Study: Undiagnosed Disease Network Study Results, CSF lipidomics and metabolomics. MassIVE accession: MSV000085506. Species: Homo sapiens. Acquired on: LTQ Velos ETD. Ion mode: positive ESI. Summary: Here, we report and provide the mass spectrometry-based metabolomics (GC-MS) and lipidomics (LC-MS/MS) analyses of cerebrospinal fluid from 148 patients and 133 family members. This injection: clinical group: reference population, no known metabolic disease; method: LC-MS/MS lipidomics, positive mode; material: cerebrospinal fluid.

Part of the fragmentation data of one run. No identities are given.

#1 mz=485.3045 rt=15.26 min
**Dominant (50-100%)** 181.0843 256.2647 123.0420 353.1942 195.1006 239.1278 325.1650 425.1843 223.0939 239.0882
**Intermediate (10-50%)** 132.9885 330.1826 426.8831 397.2098 209.0807 137.0567 249.2377 294.2783 290.7318 238.1440

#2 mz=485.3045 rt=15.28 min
**Dominant (50-100%)** 485.2975
**Intermediate (10-50%)** 467.2979 425.3009
**Minor (0-10%)** 476.7422 427.3271 397.2838 355.1517 441.2098 468.2819 353.2260 359.2620 297.1364 253.2274 466.1828 383.1731 237.2035 385.0374 411.2918 293.2156 450.5293 439.2275 335.1006 426.2366 449.3420 195.1678 403.0367 453.1831 313.2705 325.2489 123.1033 311.0463 295.1832 400.9767 373.2315 223.1010 399.9353

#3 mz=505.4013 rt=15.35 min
**Dominant (50-100%)** 487.3100 497.0899
**Intermediate (10-50%)** 421.0971 445.3283 488.3365 461.1049 399.2503 469.2187 470.2725 431.3095 379.0765 475.2520 377.3884 447.3813 446.2512 417.0519 387.2019 443.3145 353.2636
**Minor (0-10%)** 494.4831 345.3732 338.2890 385.1810 489.0237 450.2940 347.1229 322.3476 333.0198 448.0860 449.4162 423.4045 370.7173 420.0439 343.0939 355.2497 391.1518

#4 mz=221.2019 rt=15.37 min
**Dominant (50-100%)** 203.2047
**Intermediate (10-50%)** 179.1762 163.0954 175.1630 161.1752 204.1698 162.0495
**Minor (0-10%)** 172.9756 193.2205 165.2086 111.1489 177.1322 133.0767 109.0846 159.1567 143.1664 151.1397 125.1155 137.1302

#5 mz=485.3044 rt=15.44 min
**Dominant (50-100%)** 467.2798 425.2610
**Intermediate (10-50%)** 468.3458 427.1728 353.2411 424.3102 355.2403 397.2251 441.0589 239.1245 411.2185 339.1769 453.4476 466.3376 403.1157 325.1893 295.2539 371.1305 443.1335
**Minor (0-10%)** 476.7823 223.0533 369.1482 359.3571 400.1678 251.2246 383.2901 297.3098 253.2956 401.1457 329.2370 311.0601 449.1748 426.4137 255.2307 183.2374 283.2041

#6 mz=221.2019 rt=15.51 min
**Dominant (50-100%)** 203.1616
**Intermediate (10-50%)** 179.1384 204.2583 165.1581 175.1474 163.1032 193.1676 109.1057 123.1582 177.2039
**Minor (0-10%)** 125.0822 159.1631 121.1591 149.1402 135.1730

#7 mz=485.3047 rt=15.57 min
**Dominant (50-100%)** 330.1753 181.0842 344.1935 329.1741 195.0998 353.1967 239.1264 171.0066
**Intermediate (10-50%)** 123.0420 343.1875 209.0797 253.1431 183.0645 395.1386 319.9198 223.0940 128.1535 137.0562 228.2405 251.1317 369.1872 135.8306 335.8890 115.1191

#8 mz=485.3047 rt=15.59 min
**Dominant (50-100%)** 467.2487 425.1452
**Intermediate (10-50%)** 427.2677 355.1486 468.3743 397.3119 476.9556 359.3116 441.1893 476.2932 411.2980 267.0541 195.2034
**Minor (0-10%)** 439.2378 353.1618 443.0293 381.2939 335.1560 440.4557 123.1457 295.1754 400.1052 253.1731 325.1275 209.1793 181.0766 409.3275 223.1949 401.1133 237.1421 453.5294 369.2151 313.1638 423.1708 279.2307 426.4854

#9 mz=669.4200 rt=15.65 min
**Dominant (50-100%)** 611.4641 651.4849
**Intermediate (10-50%)** 581.3585 367.2961 609.3907 595.3047 633.6629 455.2183 495.4044 652.4653 625.4604 481.3316 610.7501 423.3177 515.2909 357.3707 519.2524 571.6830 453.2362 188.1156 479.5184 539.3237 363.2889 385.3217 569.3000 606.4276 325.2941 641.7467 322.0244 570.5737 411.4289 538.3450
**Minor (0-10%)** 613.2977 563.9082 476.7682 395.3561

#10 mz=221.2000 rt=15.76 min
**Dominant (50-100%)** 203.2164
**Intermediate (10-50%)** 175.1690 161.0846 163.0787 193.1947 204.2154 179.1084
**Minor (0-10%)** 165.1848 164.1718 113.1537 133.1103 109.1248 125.1243 135.1470 123.1155

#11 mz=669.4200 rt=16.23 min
**Dominant (50-100%)** 611.4078
**Intermediate (10-50%)** 609.4293
**Minor (0-10%)** 613.2059 434.1565 625.1821 579.3972 519.2940 581.5391 651.6250 610.5657 650.9213 279.2797 455.3228 631.3096 549.6880 568.7310 639.5140 411.2946 413.4922 587.5687 652.5604 387.2799 309.2307 497.4793 593.4460 465.2116 479.1885 357.1234 511.3566 634.5591 633.6193 641.4978 325.2422 627.4667 393.3018 443.1566

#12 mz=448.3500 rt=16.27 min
**Dominant (50-100%)** 431.9712 290.1313 141.1168 289.0952
**Intermediate (10-50%)** 142.1093 308.1599 99.0816 307.1196
**Minor (0-10%)** 148.9611 430.4964 150.0795 83.0528 344.0395 413.1922 167.0841

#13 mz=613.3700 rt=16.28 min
**Dominant (50-100%)** 501.2487
**Intermediate (10-50%)** 500.2455 557.3111 445.1857
**Minor (0-10%)** 444.1835 499.2431 556.3094 613.3756 443.1772

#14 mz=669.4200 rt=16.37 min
**Dominant (50-100%)** 611.3658
**Intermediate (10-50%)** 651.2722 427.1253 609.4771 564.8659
**Minor (0-10%)** 611.9733 584.2539 613.4063 535.6125 309.2712 401.2840 661.0052 595.5701 620.2773 511.3641 237.0885 529.4665 650.3967 587.3952 545.6409 365.3749 207.1175 339.2823 495.4276 443.0276 625.5551 575.4980 174.9173 624.7537 623.4882 477.4651 465.4331 360.3428 582.8374 652.3688 637.4354

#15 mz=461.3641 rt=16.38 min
**Dominant (50-100%)** 289.1012 303.1360 141.1086 155.1210
**Intermediate (10-50%)** 99.1239 85.0972 307.2010 321.1561
**Minor (0-10%)** 113.1404 149.0865 443.2159 444.3332 167.1460 287.3123 303.7393 453.0297

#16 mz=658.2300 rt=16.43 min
**Dominant (50-100%)** 237.0804
**Intermediate (10-50%)** 239.0772 238.0811
**Minor (0-10%)** 163.0612 311.0992 313.0967 312.1001 181.0718 165.0578 281.0526

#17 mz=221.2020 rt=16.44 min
**Dominant (50-100%)** 203.1728
**Intermediate (10-50%)** 175.1719 204.1253 193.0196 161.0319 165.1418
**Minor (0-10%)** 123.0351 180.0728 137.0478 179.1740 113.1367 111.1317 189.0096 159.1770

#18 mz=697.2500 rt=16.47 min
**Dominant (50-100%)** 679.4695 637.3516 612.1962 638.8115 680.4411
**Intermediate (10-50%)** 567.2693 609.7092 678.5328 599.5522 453.3228 653.1683 525.3196 598.6504 667.2073 581.4557 353.2594 566.6437 283.2514 409.2478 623.2769 636.5913 547.0756 688.5726 421.3484 469.4146 495.3092 379.2353 607.5846 395.3869 548.0811 325.2318 665.4604 535.5220 439.2766 451.1048 676.9299

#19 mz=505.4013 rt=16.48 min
**Dominant (50-100%)** 505.4084
**Intermediate (10-50%)** 496.9606 487.2659 488.2295 445.2567 447.3176
**Minor (0-10%)** 461.0721 469.2066 417.1931 446.2982 421.1596 470.2561 420.4179 283.0548 317.1132 386.2432 385.0071 362.8168 457.2153 402.9508 299.3680 343.2696 400.9559 463.1646 333.0833 271.1228 377.1324 213.1404 428.1826 241.2161 357.3721 329.1879 327.0584 473.4521 313.3289 209.1320

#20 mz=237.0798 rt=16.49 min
**Dominant (50-100%)** 219.1316
**Intermediate (10-50%)** 104.0203 179.1598 177.1856 220.0972 191.2173 175.1180
**Minor (0-10%)** 195.2290 105.0705 166.1269 209.2387 123.0711 193.0908 121.1334 161.1716

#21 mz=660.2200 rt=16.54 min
**Dominant (50-100%)** 239.0770 237.0804 238.0808
**Intermediate (10-50%)** 240.0779
**Minor (0-10%)** 241.0731 163.0608 313.0969 165.0578 311.0995 314.0972 387.1144 315.0910 535.4024 258.0765 255.2563 267.1214 428.3515 128.9849 114.1210 99.9193 287.1703

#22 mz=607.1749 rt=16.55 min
**Dominant (50-100%)** 163.0612 237.0804
**Intermediate (10-50%)** 281.0524 311.0992 299.0627 181.0718 149.0456 225.0440 495.2680 221.0853
**Minor (0-10%)** 255.2330 207.0330 341.0198 355.0714 359.0302 297.0473 241.0391 385.1199 239.0961 147.0665 223.0284 551.3273 415.0412 167.0560 209.0122 133.0499 439.2085 227.2024 285.0115 107.0525

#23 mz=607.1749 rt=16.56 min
**Dominant (50-100%)** 237.0194 385.0428 311.0927 163.0053
**Intermediate (10-50%)** 551.3151 589.3384
**Minor (0-10%)** 547.3479 133.0568 549.2415 255.2905 495.2438 149.1151 429.0254 181.0360 207.1340 281.0657 477.3106 588.4250 519.1752 223.0262 533.3475 355.0394 522.1377 548.3798 227.2095 563.1956 590.5244 546.3646 503.1521 598.3383 523.0151 569.1505 295.1384 531.3666 545.3096 298.9806

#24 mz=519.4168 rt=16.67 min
**Dominant (50-100%)** 501.3202
**Intermediate (10-50%)** 459.2856 502.2592 461.1900 327.2762 445.1427 491.4572 431.0075 419.3698 483.2219 475.2690 460.2922 489.4884 403.2293 484.1411 370.1102 387.1952 476.3531 434.9650 313.3009
**Minor (0-10%)** 189.0182 455.7336 209.1475 255.0910 389.3075 392.8449 265.1201 492.6568 371.2373 399.1880 442.6523 345.2446 267.1155 473.4365 291.1718 421.2471

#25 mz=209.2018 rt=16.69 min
**Dominant (50-100%)** 209.2031
**Intermediate (10-50%)** 191.1080 182.2175 149.0461 167.0845 152.1532 139.1839
**Minor (0-10%)** 192.1831 153.1529 124.1352 176.9796 151.1164 166.0817 135.1460 165.1709 83.0678 190.1611 137.1431 167.9830 173.1667 109.1375 150.0742

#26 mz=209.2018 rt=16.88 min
**Dominant (50-100%)** 191.1028 182.1824 149.0289
**Intermediate (10-50%)** 167.0921 152.1702 139.1424 192.1413 151.1475 166.1001 124.1404 153.1587 163.1614
**Minor (0-10%)** 181.1556 121.0554 135.0522 111.1005 177.2159 113.1293 99.1084 150.1296 137.0005 193.0370

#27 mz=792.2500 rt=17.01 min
**Dominant (50-100%)** 743.1846
**Intermediate (10-50%)** 757.1698 505.1099 742.3235 503.1014 504.1622
**Minor (0-10%)** 447.1949 373.1835 429.1535 184.0690 431.0386 521.1505 741.1285 371.0099 430.1356 281.0983 520.1601 372.1115 445.2686 357.0992 355.1713 299.0606 446.1199 760.6451 519.1633 281.9760 759.6199 727.1812 732.4400 595.1970 356.0210 283.0353 733.4776 774.6606 707.0118 776.6261

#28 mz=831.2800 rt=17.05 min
**Dominant (50-100%)** 184.0742
**Intermediate (10-50%)** 222.0147 647.4914
**Minor (0-10%)** 652.4736 711.5403 771.4865 646.4949 146.9814 633.3811 94.0452 824.9224 765.0183 743.4749 241.2688 326.7920 752.9182 681.5854 174.7881 106.0750 825.7069

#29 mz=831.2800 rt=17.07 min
**Dominant (50-100%)** 771.6401
**Intermediate (10-50%)** 772.6229 770.8658 813.6261 711.6873 184.0784 647.5820 746.3130
**Minor (0-10%)** 730.6891 768.5068 701.3138 729.7194 222.0363 816.1293 795.5250 427.3028 773.6218 643.4875 814.6583 385.2222 769.3620 784.8143 625.3118 745.5106 311.2632 799.6330 728.0316 793.5294 543.2448 733.5414 583.3323 812.5343 672.5187 805.5427 641.3555 785.6621

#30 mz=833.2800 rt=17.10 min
**Dominant (50-100%)** 815.5250 184.1511
**Intermediate (10-50%)** 816.6587 773.1741 797.6029 471.0399 774.8945 745.6042 773.7957 746.6685 789.7673 355.1607 356.1480 771.8927 415.2169 803.5024 747.7496 759.6987 748.4637 767.8242 787.6222 805.0394 761.4390 699.8109 795.2819 681.6185 732.6023 683.4169 703.7174 612.9880 719.5517
**Minor (0-10%)** 623.7140 691.5461 673.5855 749.1708 777.6112
